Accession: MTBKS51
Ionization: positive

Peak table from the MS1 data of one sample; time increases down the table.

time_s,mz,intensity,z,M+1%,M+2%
227,130.969,1.1e2,-,-,-
228,182.980,3.3e1,-,-,-
229,236.137,6.8e1,-,-,-
229,423.132,4.4e1,-,-,-
229,773.247,9.5e1,-,-,-
229,209.073,8.1e1,-,-,-
229,174.973,7.0e1,-,-,-
229,482.058,5.4e1,-,-,-
229,599.161,5.4e1,-,-,-
229,1058.252,3.2e1,-,-,-
229,439.058,3.1e1,-,-,-
230,207.421,1.2e2,-,-,-
230,414.087,1.1e2,2,45,-
230,325.117,9.7e1,-,-,-
230,418.178,8.0e1,-,-,-
230,811.221,7.4e1,-,-,-
230,373.124,6.8e1,-,-,-
230,531.171,5.9e1,-,-,-
230,1212.306,5.9e1,1,76,-
230,603.105,5.4e1,-,-,-
230,774.266,4.5e1,-,-,-
230,662.123,4.1e1,-,-,-
230,145.051,3.8e1,-,-,-
230,621.118,3.5e1,-,-,-
230,416.087,4.0e1,-,-,-
231,920.156,8.4e1,-,-,-
231,923.125,6.5e1,-,-,-
231,889.176,3.3e1,-,-,-
232,381.115,4.9e1,-,-,-
232,403.124,4.9e1,-,-,-
232,595.172,7.2e1,-,-,-
232,532.000,5.0e1,-,-,-
233,177.082,5.5e1,-,-,-
233,537.001,4.2e1,-,-,-
233,431.118,4.2e1,-,-,-
233,269.063,3.5e1,-,-,-
233,535.005,6.4e1,-,-,-
233,224.068,3.6e1,-,-,-
234,442.131,9.2e1,-,-,-
236,111.984,3.9e1,-,-,-
236,154.994,3.8e1,-,-,-
238,409.117,1.1e2,-,-,-
238,741.230,8.4e1,-,-,-
238,175.043,4.6e1,-,-,-
238,242.108,3.3e1,-,-,-
238,664.116,6.9e1,-,-,-
238,503.065,3.4e1,-,-,-
238,223.065,3.4e1,-,-,-
238,378.034,3.3e1,-,-,-
239,341.139,6.6e1,-,-,-
239,338.011,6.1e1,-,-,-
239,449.119,5.1e1,-,-,-
239,369.120,5.0e1,-,-,-
239,320.026,4.9e1,-,-,-
239,700.297,3.7e1,-,-,-
240,442.133,1.1e2,-,-,-
240,387.205,7.9e1,-,-,-
241,538.198,7.4e1,-,-,-
241,1257.366,5.6e1,1,65,27
241,225.153,4.3e1,-,-,-
241,191.146,9.1e1,-,-,-
241,443.146,7.9e1,-,-,-
241,371.209,4.9e1,-,-,-
241,189.129,4.4e1,-,-,-
242,191.038,4.0e1,-,-,-
242,424.017,3.8e1,-,-,-
244,111.983,4.2e1,-,-,-
248,110.020,3.7e1,-,-,-
250,207.067,7.4e1,-,-,-
250,354.120,4.4e1,-,-,-
250,207.071,5.3e1,-,-,-
250,698.638,4.9e1,2,93,-
252,193.053,1.1e2,-,-,-
252,325.062,9.3e1,-,-,-
252,353.174,5.4e1,-,-,-
252,326.071,4.9e1,-,-,-
253,484.190,4.6e1,-,-,-
254,159.969,3.7e1,-,-,-
255,111.984,3.8e1,-,-,-
255,648.088,1.1e2,1,53,-
256,162.058,1.0e2,-,-,-
256,598.171,5.9e1,-,-,-
256,340.161,1.0e2,1,12,-
256,231.052,6.5e1,-,-,-
256,417.081,5.6e1,1,39,-
256,207.144,4.5e1,-,-,-
256,698.173,3.9e1,-,-,-
256,387.212,3.3e1,-,-,-
257,127.041,5.6e1,-,-,-
258,449.110,8.4e1,-,-,-
259,154.993,4.6e1,-,-,-
259,182.978,3.6e1,-,-,-
260,625.183,6.3e1,-,-,-
260,235.625,6.8e1,-,-,-
261,741.240,8.3e1,1,48,-
261,772.272,6.3e1,1,55,-
262,576.193,6.9e1,-,-,-
262,772.281,5.9e1,1,59,-
263,315.143,3.9e1,-,-,-
264,443.305,9.5e1,-,-,-
266,156.974,3.2e1,-,-,-
267,455.045,3.2e1,-,-,-
267,421.023,9.9e1,-,-,-
267,206.055,8.3e1,-,-,-
267,205.047,7.9e1,-,-,-
267,479.083,5.3e1,-,-,-
267,207.057,4.7e1,-,-,-
267,533.005,4.7e1,-,-,-
267,537.000,3.3e1,1,42,-
267,382.109,3.1e1,-,-,-
268,452.040,1.0e2,1,43,-
268,208.085,7.5e1,-,-,-
268,535.002,5.8e1,-,-,-
268,422.030,5.1e1,-,-,-
269,111.985,3.5e1,-,-,-
272,154.989,5.0e1,-,-,-
272,741.228,3.9e1,-,-,-
273,440.119,8.7e1,-,-,-
273,225.151,5.9e1,-,-,-
273,207.141,1.1e2,1,19,-
274,575.183,5.8e1,-,-,-
275,102.018,4.0e1,-,-,-
276,674.124,8.5e1,1,52,-
276,569.094,5.5e1,-,-,-
276,582.171,5.0e1,-,-,-
276,1211.272,4.4e1,1,64,-
277,528.068,1.2e2,1,33,-
277,287.057,4.2e1,-,-,-
277,182.980,3.4e1,-,-,-
278,141.962,9.1e1,1,16,-
279,341.144,4.4e1,-,-,-
280,311.136,4.8e1,-,-,-
281,576.143,4.5e1,-,-,-
281,540.247,4.2e1,-,-,-
282,219.104,9.5e1,1,13,-
282,783.316,3.4e1,-,-,-
284,130.010,6.7e1,-,-,-
284,102.015,4.5e1,-,-,-
285,237.115,9.9e1,-,-,-
287,441.138,6.7e1,-,-,-
287,436.185,6.1e1,-,-,-
287,154.986,3.9e1,-,-,-
287,159.967,3.2e1,-,-,-
288,325.110,5.5e1,-,-,-
288,397.060,4.7e1,-,-,-
288,355.125,7.8e1,-,-,-
290,154.993,5.2e1,-,-,-
290,182.983,4.4e1,-,-,-
290,159.970,3.3e1,-,-,-
292,757.179,3.6e1,-,-,-
293,359.119,7.1e1,-,-,-
293,356.084,3.7e1,-,-,-
293,343.101,3.7e1,-,-,-
293,1073.176,1.2e2,-,-,-
293,1059.181,1.1e2,1,74,49
293,665.149,7.7e1,-,-,-
293,369.101,6.7e1,-,-,-
293,1399.246,6.7e1,-,-,-
293,547.151,6.6e1,-,-,-
293,1039.290,6.1e1,-,-,-
293,1070.201,6.0e1,-,-,-
293,1083.191,5.2e1,-,-,-
293,1429.267,3.2e1,-,-,-
293,1088.187,3.2e1,-,-,-
293,1143.234,3.1e1,-,-,-
294,383.117,1.2e2,1,29,-
294,1413.272,1.0e2,-,-,-
294,739.106,1.0e2,-,-,-
294,1019.252,9.5e1,1,55,57
294,1419.261,8.8e1,1,44,-
294,412.018,8.7e1,-,-,-
294,619.083,8.6e1,1,44,-
294,351.019,8.2e1,-,-,-
294,601.070,8.0e1,1,47,-
294,663.127,6.9e1,-,-,-
294,391.065,5.9e1,-,-,-
294,373.084,5.5e1,-,-,-
294,695.163,5.3e1,-,-,-
294,1072.177,4.8e1,-,-,-
294,589.128,4.3e1,-,-,-
294,1378.386,4.1e1,-,-,-
294,1058.171,4.0e1,-,-,-
294,1089.159,3.8e1,-,-,-
294,499.085,3.8e1,-,-,-
294,357.083,3.7e1,-,-,-
294,512.211,3.6e1,-,-,-
294,1059.169,1.0e2,1,82,55
294,327.077,6.7e1,-,-,-
294,885.216,4.5e1,1,68,-
294,700.645,4.4e1,-,-,-
294,655.232,4.2e1,-,-,-
294,1074.676,3.9e1,-,-,-
294,147.048,3.7e1,-,-,-
294,575.187,3.7e1,-,-,-
294,748.114,3.6e1,-,-,-
294,438.035,3.5e1,-,-,-
294,1401.266,3.2e1,-,-,-
295,413.021,9.2e1,-,-,-
295,331.119,7.4e1,-,-,-
295,436.189,5.7e1,-,-,-
